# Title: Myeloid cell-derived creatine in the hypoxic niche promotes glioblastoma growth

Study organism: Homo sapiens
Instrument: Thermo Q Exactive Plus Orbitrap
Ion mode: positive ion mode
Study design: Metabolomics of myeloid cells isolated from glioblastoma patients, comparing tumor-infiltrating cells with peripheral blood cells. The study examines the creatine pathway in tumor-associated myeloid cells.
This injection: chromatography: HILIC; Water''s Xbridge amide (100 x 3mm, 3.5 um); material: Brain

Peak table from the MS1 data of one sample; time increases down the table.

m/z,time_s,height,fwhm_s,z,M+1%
308.1811,474,2.1e6,6,-,-
276.1550,474,1.7e6,14,-,-
310.1282,474,1.5e6,12,-,-
217.1182,474,1.4e6,12,-,-
268.1039,474,1.3e6,70,-,-
222.0968,474,1.3e6,25,-,-
355.1373,474,1.2e6,14,-,-
252.0976,474,9.9e5,8,-,-
278.0569,474,9.5e5,14,-,-
352.0785,474,7.6e5,12,-,-
204.2263,474,6.1e5,21,-,-
312.0951,474,6.1e5,10,-,-
304.0609,474,5.5e5,14,-,-
262.1283,474,4.5e5,10,-,-
261.1442,474,4.3e5,17,-,-
206.0774,474,4.2e5,19,-,-
150.0364,474,3.9e5,8,-,-
79.0290,474,3.8e5,29,-,-
262.0686,476,2.0e6,17,-,-
175.1076,476,1.9e6,14,-,-
314.1230,476,1.5e6,8,-,-
288.0841,476,1.4e6,8,-,-
241.0791,476,1.2e6,8,-,-
61.0102,476,1.1e6,8,-,-
209.9959,476,1.0e6,19,-,-
300.0839,476,7.1e5,10,-,-
272.1103,476,6.5e5,14,-,-
105.0562,476,5.3e5,15,-,-
332.0890,478,2.4e6,8,-,-
122.0811,478,2.3e6,66,-,-
242.0690,478,1.9e6,8,-,-
232.1178,478,1.9e6,12,-,-
270.0847,478,1.8e6,8,-,-
232.1289,478,1.3e6,8,-,-
130.0863,478,1.3e6,46,-,-
228.0535,478,9.3e5,10,-,-
155.0814,478,9.1e5,23,-,-
134.0311,478,7.1e5,14,-,-
317.1814,478,7.0e5,14,-,-
213.0869,478,5.9e5,8,-,-
280.0248,478,5.9e5,8,-,-
149.8640,478,5.9e5,17,-,-
150.0390,478,5.7e5,14,-,-
211.1440,478,5.2e5,31,-,-
218.1211,478,4.0e5,21,-,-
227.1025,480,2.2e6,14,-,-
218.1022,480,2.0e6,8,-,-
102.0549,480,1.7e6,17,-,-
200.1280,480,1.7e6,10,-,-
150.0682,480,1.4e6,17,-,-
61.0105,480,1.2e6,12,-,-
130.0498,480,9.5e5,17,-,-
302.1858,480,8.5e5,10,-,-
215.1026,480,6.5e5,12,-,-
229.1180,480,6.3e5,19,-,-
373.2802,480,5.6e5,10,-,-
260.1494,480,5.5e5,12,-,-
137.0457,480,5.4e5,37,-,-
235.1287,480,5.0e5,14,-,-
150.0324,480,4.9e5,14,-,-
342.2381,480,4.7e5,15,-,-
60.0446,480,4.5e5,41,-,-
247.1662,482,2.3e6,23,-,-
196.0733,482,1.9e6,14,-,-
247.0786,482,1.2e6,12,-,-
230.1495,482,1.2e6,17,-,-
241.1544,482,9.7e5,14,-,-
596.3968,482,6.7e5,19,-,-
148.0425,482,6.4e5,15,-,-
176.0739,482,6.4e5,19,-,-
74.0232,482,6.3e5,15,-,-
180.0993,482,6.2e5,12,-,-
297.1440,482,5.6e5,14,-,-
274.1647,482,4.9e5,14,-,-
239.1388,482,4.4e5,12,-,-
207.1591,482,4.3e5,21,-,-
187.1077,482,3.9e5,19,-,-
165.1022,484,1.6e6,10,-,-
221.0321,484,1.2e6,14,-,-
150.0471,484,1.2e6,17,-,-
160.0966,484,1.2e6,12,-,-
340.2227,484,1.1e6,10,-,-
150.0715,484,1.1e6,10,-,-
84.0808,484,8.4e5,37,-,-
177.0423,484,6.9e5,12,-,-
583.3914,484,3.6e5,14,-,-
167.1177,486,1.7e6,12,-,-
344.2174,486,1.5e6,6,-,-
172.0966,486,1.4e6,17,-,-
326.2067,486,1.3e6,10,-,-
176.0916,486,1.2e6,23,-,-
219.0264,486,9.8e5,12,-,-
150.0791,486,8.0e5,14,-,-
225.1231,486,7.0e5,12,-,-
285.1440,486,4.1e5,8,-,-
166.0532,486,3.7e5,21,-,-
154.0862,486,3.5e5,10,-,-
129.0660,486,2.3e5,13,-,-
296.1966,488,2.2e6,8,-,-
283.1625,488,1.8e6,6,-,-
